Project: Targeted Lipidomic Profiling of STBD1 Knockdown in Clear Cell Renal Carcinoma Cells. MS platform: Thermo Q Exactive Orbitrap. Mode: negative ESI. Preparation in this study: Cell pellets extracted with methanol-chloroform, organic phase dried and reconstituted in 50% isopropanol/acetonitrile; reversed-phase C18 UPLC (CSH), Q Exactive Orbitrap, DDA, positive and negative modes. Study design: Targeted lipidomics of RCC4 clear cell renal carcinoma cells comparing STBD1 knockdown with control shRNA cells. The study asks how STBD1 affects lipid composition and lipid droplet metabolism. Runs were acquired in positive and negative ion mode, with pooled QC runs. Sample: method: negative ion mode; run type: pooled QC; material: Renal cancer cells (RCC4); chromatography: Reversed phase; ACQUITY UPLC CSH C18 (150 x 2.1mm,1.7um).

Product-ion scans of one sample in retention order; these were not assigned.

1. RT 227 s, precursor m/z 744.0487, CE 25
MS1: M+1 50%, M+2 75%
239.8553 34
254.9362 60
314.8036 38
402.9721 36
581.0720 100
740.0640 35

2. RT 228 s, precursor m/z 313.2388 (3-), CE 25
75.0065 100
75.0104 34
97.4806 74
121.3661 25
190.0141 24
207.5313 23
297.5855 25
313.2392 91
503.6965 31
795.9960 30

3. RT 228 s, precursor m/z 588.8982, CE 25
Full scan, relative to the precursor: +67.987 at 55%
112.9839 100
170.8564 93
248.9601 87
256.0102 70
311.0721 68
465.3788 74

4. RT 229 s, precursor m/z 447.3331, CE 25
174.9556 100
242.9435 42
407.8123 12
421.7242 12

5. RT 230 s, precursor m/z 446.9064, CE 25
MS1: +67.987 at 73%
80.6848 11
97.4747 10
97.4803 22
174.9553 100
242.9434 34
266.6360 10
290.7868 9

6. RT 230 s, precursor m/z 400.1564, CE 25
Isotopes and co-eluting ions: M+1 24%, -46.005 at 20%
99.9238 77
100.9319 33
115.9191 60
116.9275 23
129.8709 22
144.9233 38
289.8205 25
355.1574 100

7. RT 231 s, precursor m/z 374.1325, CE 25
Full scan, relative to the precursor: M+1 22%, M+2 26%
79.9879 3
85.9314 2
92.8707 2
99.9241 8
115.9195 5
118.8984 14
123.9085 3
135.9014 8
226.9785 3
338.1552 37
374.1326 100

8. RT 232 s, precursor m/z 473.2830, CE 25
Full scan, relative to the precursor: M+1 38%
81.9136 5
97.4790 11
108.4447 4
242.0545 4
473.2821 100

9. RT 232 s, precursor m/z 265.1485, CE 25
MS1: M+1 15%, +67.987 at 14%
96.9587 9
189.0529 5
220.8193 7
265.1476 100

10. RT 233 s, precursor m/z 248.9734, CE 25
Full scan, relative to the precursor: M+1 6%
112.9844 2
248.9731 100

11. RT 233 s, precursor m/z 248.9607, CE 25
112.9845 100

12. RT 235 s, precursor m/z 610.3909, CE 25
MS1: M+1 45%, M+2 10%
99.9242 4
116.9274 11
159.1975 2
206.9578 1
210.9911 1
220.9635 2
312.7866 2
355.1240 2
355.1582 100
397.1375 2
574.8261 2

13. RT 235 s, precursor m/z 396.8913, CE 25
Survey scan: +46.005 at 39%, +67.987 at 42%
90.9315 31
102.9318 17
146.9222 65
148.9382 10
192.9283 100
260.9156 13
332.6724 7

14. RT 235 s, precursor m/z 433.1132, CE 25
99.9245 4
162.8934 7
228.9037 3
292.0882 3
345.1291 4
401.1230 100

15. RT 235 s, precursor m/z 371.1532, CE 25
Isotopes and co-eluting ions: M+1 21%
100.9323 5
115.9193 15
137.9618 3
166.9237 8
264.2380 4
339.1632 24
351.2772 4
371.1530 100

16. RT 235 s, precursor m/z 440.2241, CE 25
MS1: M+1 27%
99.9241 13
153.8783 7
155.9512 38
202.1003 8
205.8774 7
212.2695 7
235.9261 36
239.2314 7
279.7948 8
304.9149 10
308.3157 8
355.1573 30
440.2231 100

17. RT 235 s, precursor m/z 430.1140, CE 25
91.0205 5
154.0355 5
159.8934 14
220.8989 6
226.8541 6
253.1400 6
398.1236 100
411.0262 6

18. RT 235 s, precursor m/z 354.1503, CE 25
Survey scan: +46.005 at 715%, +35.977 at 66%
97.9301 69
99.9239 29
114.9326 14
115.9190 11
336.1396 26
354.1500 100

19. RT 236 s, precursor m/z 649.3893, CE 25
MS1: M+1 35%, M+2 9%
114.0365 24
155.0819 12
158.0270 10
174.0554 16
211.1255 10
229.1349 54
255.1140 100
273.1237 11
385.1024 8
453.3732 9
571.4106 24

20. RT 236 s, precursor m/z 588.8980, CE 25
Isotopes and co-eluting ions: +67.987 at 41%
112.9843 100
132.1639 27
248.9605 75
348.1185 28
518.3157 28

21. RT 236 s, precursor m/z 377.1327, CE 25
99.9238 11
104.9523 25
339.1590 33
371.2241 9
377.1310 100

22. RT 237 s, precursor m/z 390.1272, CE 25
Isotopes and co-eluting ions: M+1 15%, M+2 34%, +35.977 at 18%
134.8932 30
224.1341 22
254.9247 24
355.1591 100

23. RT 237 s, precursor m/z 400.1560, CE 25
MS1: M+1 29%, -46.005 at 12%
99.9244 81
100.9319 22
115.9192 54
116.9271 20
118.9551 6
127.1702 5
143.9313 6
144.9224 28
309.3500 5
355.1582 100
376.2901 6

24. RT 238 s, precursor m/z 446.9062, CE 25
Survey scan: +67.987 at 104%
76.0252 4
77.9947 4
93.1029 4
98.8910 4
148.0868 4
174.9554 100
196.0298 3
233.7928 4
242.9428 32
246.1235 4
311.2593 5

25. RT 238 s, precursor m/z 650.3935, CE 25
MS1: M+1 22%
155.0814 33
174.9554 55
229.1346 38
242.9435 73
255.1142 100
256.1169 63
411.3922 35
572.4178 53

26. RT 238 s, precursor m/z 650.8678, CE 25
174.9555 100
242.9442 71
255.1147 24
310.9318 31
378.9171 18

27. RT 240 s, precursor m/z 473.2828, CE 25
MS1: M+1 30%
231.2782 4
307.3181 5
473.2829 100

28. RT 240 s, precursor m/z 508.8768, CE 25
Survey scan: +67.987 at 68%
174.9552 30
177.3484 12
231.5947 13
304.9144 100
316.3504 14

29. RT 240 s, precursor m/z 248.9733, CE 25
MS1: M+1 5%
112.9844 2
248.9731 100

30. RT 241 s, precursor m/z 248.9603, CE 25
112.9844 100
